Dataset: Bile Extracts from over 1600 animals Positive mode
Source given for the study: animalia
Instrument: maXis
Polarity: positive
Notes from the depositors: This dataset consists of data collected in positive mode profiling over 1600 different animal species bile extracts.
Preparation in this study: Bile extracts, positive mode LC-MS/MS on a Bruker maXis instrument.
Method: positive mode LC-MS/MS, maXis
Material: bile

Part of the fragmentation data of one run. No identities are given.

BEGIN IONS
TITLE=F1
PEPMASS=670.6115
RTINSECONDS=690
311.2924 1
670.6127 100
END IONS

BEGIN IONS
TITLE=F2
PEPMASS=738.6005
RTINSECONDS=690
146.9797 3
184.0743 42
185.0775 4
186.0735 5
670.6151 100
671.4069 2
671.4637 2
671.6097 41
672.5891 7
673.6162 3
735.5703 2
END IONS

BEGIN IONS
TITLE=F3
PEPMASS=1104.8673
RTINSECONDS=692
146.9796 24
184.0715 6
575.4612 5
575.5084 6
576.5090 3
597.4880 18
598.4576 7
721.4821 30
722.3768 3
722.4775 16
723.4647 6
780.3469 4
780.4239 9
780.5500 100
781.3325 4
781.4010 5
781.4639 9
781.5541 47
782.5597 26
783.5548 6
804.5168 3
808.5717 5
END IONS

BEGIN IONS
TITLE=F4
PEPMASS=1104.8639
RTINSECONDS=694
146.9798 3
184.0796 2
597.4846 5
721.4078 4
721.4680 10
722.4682 6
723.4976 3
778.5574 2
780.3270 3
780.5489 100
781.1385 2
781.4459 7
781.5560 51
782.5609 17
783.5743 6
784.5936 3
804.5263 7
804.5740 5
805.5684 4
807.5823 2
808.5884 5
809.5925 3
END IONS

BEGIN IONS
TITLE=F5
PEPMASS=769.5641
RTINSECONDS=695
146.9797 15
184.0264 3
184.0732 100
185.0708 4
575.5055 3
583.4736 2
597.4833 8
598.4907 3
707.4639 3
721.4779 5
722.4827 4
758.5764 10
759.5683 4
766.5168 2
767.5245 2
END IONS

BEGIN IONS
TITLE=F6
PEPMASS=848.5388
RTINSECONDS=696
146.9813 75
147.9849 2
164.9909 5
184.0736 4
239.2339 3
465.2331 3
575.5009 26
576.4985 10
577.5181 5
597.4827 64
598.4915 23
599.4880 7
721.4775 66
722.4771 26
723.4939 10
724.4686 2
780.3290 3
780.5530 100
781.5582 50
782.5603 26
783.5529 4
END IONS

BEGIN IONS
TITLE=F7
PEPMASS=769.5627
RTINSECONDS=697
146.9797 11
184.0731 100
185.0765 7
597.4822 8
598.4924 2
707.4406 2
721.4788 7
722.4938 4
723.4929 2
754.5304 3
758.5639 9
759.5762 4
760.5753 2
766.5437 3
END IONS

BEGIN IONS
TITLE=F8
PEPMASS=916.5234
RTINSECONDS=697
146.9803 67
164.9926 4
184.0717 8
575.5028 15
576.4523 3
576.4996 7
577.5403 4
597.4899 36
598.4108 5
598.4784 19
599.4925 7
721.3824 6
721.4750 56
722.4833 15
723.4927 12
780.3853 5
780.5504 100
781.3659 3
781.4946 15
781.5588 51
782.5641 16
783.5555 5
END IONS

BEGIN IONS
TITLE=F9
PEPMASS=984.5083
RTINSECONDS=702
146.9812 39
164.9941 13
184.0744 13
575.5110 12
597.4713 16
598.4908 16
721.3616 5
721.4755 49
722.4696 10
722.5038 13
780.5535 100
781.4551 9
781.5469 50
782.4667 8
782.5507 26
783.5709 6
848.5441 5
849.5245 6
849.5769 6
END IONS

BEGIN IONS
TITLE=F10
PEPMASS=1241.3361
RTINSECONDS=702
597.4860 6
721.4901 10
745.4807 6
780.3670 7
780.4615 22
780.5409 100
781.5431 45
782.5590 20
804.4557 12
804.5500 21
805.5675 14
806.5140 6
806.5598 9
807.5602 7
808.5261 7
808.5803 15
809.6072 7
848.5084 8
848.5469 9
849.5289 7
850.5493 6
872.5417 6
END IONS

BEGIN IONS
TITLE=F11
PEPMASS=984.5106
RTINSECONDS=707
146.9776 26
184.0739 13
229.1436 5
466.2473 5
597.4163 6
597.4808 24
598.4892 15
599.5062 8
721.4736 39
722.4410 19
722.4844 24
723.4440 8
780.5472 100
781.4275 8
781.5492 41
782.5671 27
783.5187 5
783.5597 6
848.5314 7
END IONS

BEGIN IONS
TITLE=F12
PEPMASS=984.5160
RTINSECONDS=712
146.9822 46
184.0683 15
204.0538 5
575.4689 6
597.4816 35
598.4175 6
598.4925 10
599.4789 9
721.3834 14
721.4816 41
722.3951 6
722.4856 15
723.4949 8
780.3618 6
780.4376 23
780.5479 100
781.4297 12
781.5496 40
782.5536 30
783.5765 7
848.4703 6
848.5621 7
END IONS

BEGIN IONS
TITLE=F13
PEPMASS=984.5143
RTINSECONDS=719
146.9813 34
147.0085 4
184.0713 10
263.2477 4
335.2124 4
575.4877 5
575.5291 5
576.5083 6
597.4769 29
598.4797 7
721.4572 35
721.4873 33
722.4936 16
723.4951 9
778.5208 4
780.4398 16
780.5432 100
781.5588 54
782.5533 18
783.5869 5
804.5411 5
849.5203 4
END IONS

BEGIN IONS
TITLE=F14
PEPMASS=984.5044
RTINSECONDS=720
146.9831 26
184.0759 3
575.4120 3
575.5065 10
588.5423 3
597.4413 9
597.4816 28
598.4219 5
598.4886 10
599.5024 3
721.4709 33
722.4799 14
723.4916 7
780.4021 10
780.5502 100
781.3833 3
781.5567 41
782.5646 13
783.4824 3
783.5627 6
848.5429 3
END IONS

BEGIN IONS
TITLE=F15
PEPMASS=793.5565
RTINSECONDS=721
146.9821 80
184.0741 100
597.4843 33
598.4771 19
599.5106 9
609.4836 12
621.4876 17
623.4839 9
623.5302 9
625.5065 11
721.4760 38
722.4797 16
733.4802 7
745.4818 18
746.4623 10
747.4966 12
749.5135 13
750.5093 11
780.4641 18
780.5541 80
781.5521 42
782.5657 16
END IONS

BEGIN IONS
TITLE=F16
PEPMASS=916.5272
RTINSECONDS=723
146.9809 64
147.9911 3
164.9896 6
575.4990 16
576.5053 7
597.4832 46
598.3941 3
598.4856 18
599.4662 4
721.3434 4
721.3785 7
721.4733 50
722.3701 3
722.4882 16
723.4818 7
724.4932 3
780.4073 8
780.5510 100
781.4318 6
781.5558 43
782.5521 21
783.5510 6
END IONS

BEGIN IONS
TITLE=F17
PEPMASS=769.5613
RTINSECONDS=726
146.9813 13
184.0725 100
185.0749 6
575.5074 3
597.4789 8
598.4772 2
721.4805 11
722.4808 4
758.5637 13
759.5713 7
766.5295 2
767.5375 2
END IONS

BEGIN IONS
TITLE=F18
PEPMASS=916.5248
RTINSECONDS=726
146.9813 59
147.9862 5
164.9816 5
383.4387 4
441.2285 3
575.4988 16
576.4932 4
577.5164 7
597.3775 6
597.4890 38
598.4770 19
599.4926 12
721.4729 65
722.4782 26
723.5008 10
724.4937 4
780.3583 5
780.5563 100
781.4504 6
781.5579 56
782.5676 25
783.5681 12
END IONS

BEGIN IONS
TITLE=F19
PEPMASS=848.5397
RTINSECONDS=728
146.9807 76
164.9903 4
184.0701 3
465.2292 5
575.5008 23
576.5067 12
577.5101 3
597.4857 53
598.4908 22
599.5018 9
721.3148 2
721.4797 59
722.4790 27
723.4843 7
780.3392 3
780.5516 100
781.5564 50
782.4724 4
782.5577 19
783.5526 5
END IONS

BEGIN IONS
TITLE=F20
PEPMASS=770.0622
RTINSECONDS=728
146.9805 10
184.0728 100
185.0759 8
597.4831 9
598.4893 3
721.4779 9
722.4847 4
754.5372 2
758.5641 14
759.5710 7
760.5825 4
766.5324 2
END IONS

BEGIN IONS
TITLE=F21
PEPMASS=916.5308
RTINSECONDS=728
146.9794 59
164.9906 6
184.0749 7
575.4911 16
576.4467 6
577.5008 6
597.4910 50
598.4961 16
599.4301 5
599.5096 12
600.5131 5
721.4730 51
722.4653 22
723.4714 10
780.3503 6
780.4037 8
780.5545 100
781.3591 6
781.5482 37
782.5691 24
783.5194 5
783.5770 7
END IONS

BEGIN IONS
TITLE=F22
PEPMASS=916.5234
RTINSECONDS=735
146.9804 40
164.9911 2
226.9516 3
465.2325 2
575.4985 12
576.4988 5
597.4815 42
598.4840 15
599.4926 6
721.4753 43
722.4791 22
723.4847 7
780.5480 100
781.5515 53
782.5538 17
783.5638 5
848.5337 3
END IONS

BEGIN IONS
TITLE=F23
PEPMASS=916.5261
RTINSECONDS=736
146.9811 42
164.9923 2
226.9519 4
575.5024 11
576.5023 4
597.4821 38
598.4857 17
599.4942 4
721.4778 46
722.4785 19
723.4836 7
780.5466 100
781.4536 6
781.5522 44
782.5569 17
783.5684 5
END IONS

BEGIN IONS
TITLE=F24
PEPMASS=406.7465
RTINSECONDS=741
125.0001 24
163.0153 38
170.9967 7
174.9908 11
181.0259 18
184.0728 37
185.0143 8
189.0063 18
190.9982 7
203.0200 13
225.0373 9
241.0549 7
255.0653 7
331.1295 7
333.1524 24
334.1692 18
335.1632 100
336.1683 18
337.1677 13
347.1847 6
351.1554 14
353.1813 14
END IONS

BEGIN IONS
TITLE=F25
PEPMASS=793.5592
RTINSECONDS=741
146.9824 54
184.0727 100
478.3325 9
502.3276 15
503.3255 5
575.5006 9
597.4861 21
598.4849 12
599.5104 7
621.4840 10
623.4943 7
721.4869 30
722.4866 15
745.4411 8
745.4835 8
746.4778 6
747.4874 11
748.4987 8
780.4048 6
780.5490 57
781.5560 29
782.5575 15
END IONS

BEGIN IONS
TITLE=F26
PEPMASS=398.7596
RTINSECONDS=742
115.9599 2
124.9976 5
133.9742 2
163.0152 12
181.0221 2
184.0731 10
216.9805 3
311.2946 3
313.2068 4
319.1171 2
319.1934 25
320.1980 4
331.2148 16
332.2286 2
337.2031 100
338.2042 22
339.2135 8
341.1962 2
355.2074 11
356.2157 2
357.2262 3
360.2171 4
END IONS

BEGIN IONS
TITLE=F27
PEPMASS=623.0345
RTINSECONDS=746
287.9419 7
289.9449 5
291.9416 6
311.9459 5
331.9521 11
333.9537 5
351.9608 7
353.9539 8
373.9628 9
393.9683 23
413.9727 13
415.9688 13
416.9651 5
455.9879 19
457.9803 6
475.9875 21
477.9884 38
540.0072 100
541.0119 13
557.9274 5
558.0191 33
623.0328 96
END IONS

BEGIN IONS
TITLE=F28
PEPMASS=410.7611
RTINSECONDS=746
125.0012 20
163.0135 26
176.9795 5
181.0277 15
184.0721 25
187.0055 6
189.0081 8
216.9826 8
319.1776 12
321.2268 12
337.2050 100
338.1834 9
338.2063 8
339.2211 27
340.2242 6
343.1403 7
343.1932 39
344.1964 14
355.2184 12
357.2289 10
361.2040 25
362.2085 9
END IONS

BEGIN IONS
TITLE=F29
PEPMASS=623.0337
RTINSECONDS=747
245.9352 5
287.9480 8
289.9432 15
291.9389 7
329.9585 8
331.9484 17
333.9473 7
351.9583 12
353.9523 9
393.9693 21
395.9701 9
413.9785 16
415.9727 13
455.9889 25
457.9830 7
475.9951 25
477.9215 6
477.9878 43
540.0067 100
541.0084 13
558.0164 33
623.0349 99
END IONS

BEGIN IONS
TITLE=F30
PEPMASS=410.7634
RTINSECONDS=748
95.0838 5
124.9973 8
163.0164 32
181.0309 7
183.0295 5
184.0738 35
190.9890 6
216.9780 11
319.1933 15
321.2146 9
322.2264 5
335.1706 6
337.2044 100
338.2020 25
339.1640 7
339.2162 19
343.1910 48
344.1939 13
355.2152 18
357.2317 12
360.2230 10
361.2075 24
END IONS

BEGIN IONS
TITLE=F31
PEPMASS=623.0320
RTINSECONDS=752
125.9922 5
289.9425 6
291.9428 5
329.9538 4
331.9518 12
333.9477 4
351.9575 8
353.9570 6
393.9691 23
395.9668 6
413.9756 14
415.9690 13
416.9593 4
455.9879 22
457.9808 6
475.9959 20
477.9875 37
478.9925 6
540.0073 100
541.0079 11
558.0171 35
623.0324 99
END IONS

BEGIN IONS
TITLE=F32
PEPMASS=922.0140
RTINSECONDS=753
208.8838 3
240.2408 3
266.9110 3
275.1054 3
301.0654 4
301.0926 4
301.1467 45
302.1402 18
318.1146 3
319.1396 2
391.8349 3
396.9189 3
466.8023 3
478.3111 3
575.4704 3
644.0094 3
681.3406 2
740.3067 3
780.5872 4
790.0024 3
922.0121 100
END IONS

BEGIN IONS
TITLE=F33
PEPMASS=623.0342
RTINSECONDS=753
269.9333 5
289.9438 6
290.9300 6
331.9522 11
333.9520 5
351.9607 7
352.9506 5
353.9593 7
373.9593 5
393.9734 21
411.9860 4
413.9783 12
415.9745 16
455.9863 20
457.9846 7
475.9948 22
477.9879 38
478.9798 5
540.0073 100
541.0101 15
558.0172 34
623.0311 95
END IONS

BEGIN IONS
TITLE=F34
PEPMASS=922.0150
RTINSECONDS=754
184.0867 2
278.9729 2
288.9102 3
301.1389 43
302.1429 8
303.1765 3
324.9949 3
470.3968 2
486.3490 3
494.9489 2
565.9678 2
623.0233 3
628.3063 3
644.0092 3
755.8671 2
922.0119 100
END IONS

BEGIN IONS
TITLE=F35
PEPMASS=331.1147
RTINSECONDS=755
96.9337 6
155.0830 8
172.8625 8
180.8880 7
188.9172 12
204.1241 5
208.8861 7
215.8902 9
216.8973 6
218.8667 6
224.8878 6
226.8955 100
227.9012 14
244.8896 5
246.8675 6
254.8487 6
254.8872 33
255.8805 6
282.8939 11
284.8948 6
302.1913 6
331.1119 28
END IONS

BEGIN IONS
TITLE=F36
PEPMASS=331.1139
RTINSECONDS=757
109.1037 6
173.0907 6
174.8991 11
175.9845 6
192.9029 9
202.8740 9
208.8869 14
212.9236 7
220.8811 7
224.9036 6
226.8543 10
226.8931 100
227.8926 10
228.9346 7
235.9132 9
240.9156 7
246.8553 8
252.9015 7
254.8919 31
282.8867 14
329.1980 8
331.1130 40
END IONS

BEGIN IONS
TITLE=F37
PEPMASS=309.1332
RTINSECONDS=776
95.0784 6
105.0638 9
121.0996 9
133.0992 7
135.1205 6
137.1221 6
148.1181 7
149.0208 100
149.0956 6
149.1287 8
150.0272 13
150.0771 7
151.1174 5
163.1500 7
165.1672 6
199.0617 6
219.2102 5
235.0619 31
237.1087 5
243.0378 7
245.2236 9
263.2323 11
END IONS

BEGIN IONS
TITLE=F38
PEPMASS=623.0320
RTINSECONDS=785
287.9488 4
289.9438 5
290.9276 5
331.9541 10
351.9572 8
352.9482 4
353.9566 6
373.9635 4
393.9708 21
413.9756 15
415.9713 17
416.9557 4
455.9872 21
457.9835 7
475.9940 24
477.9893 42
478.9850 5
540.0059 100
541.0126 11
558.0172 36
559.0189 4
623.0322 93
END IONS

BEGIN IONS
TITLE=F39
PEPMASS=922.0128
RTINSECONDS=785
191.0353 2
301.1418 12
302.1039 1
302.1432 2
555.9131 1
565.9647 2
789.8459 1
789.9424 2
789.9926 4
809.0811 1
922.0163 100
END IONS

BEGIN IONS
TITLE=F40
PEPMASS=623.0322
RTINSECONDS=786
287.9448 4
289.9436 7
290.9250 5
291.9351 5
309.9531 4
331.9550 12
351.9577 8
353.9555 5
373.9657 6
393.9697 21
395.9676 5
413.9779 14
415.9726 13
455.9878 20
457.9822 7
475.9952 23
477.9886 38
478.9859 5
540.0059 100
541.0040 11
558.0164 32
623.0320 86
END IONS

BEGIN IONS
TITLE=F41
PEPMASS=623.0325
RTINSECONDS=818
269.9351 4
287.9502 5
289.9404 8
290.9259 5
291.9393 6
331.9530 14
333.9478 5
351.9576 7
353.9544 5
373.9653 5
393.9699 22
395.9688 6
413.9764 14
415.9695 11
455.9839 20
457.9835 5
475.9930 23
477.9898 40
540.0055 100
541.0098 11
558.0176 31
623.0322 89
END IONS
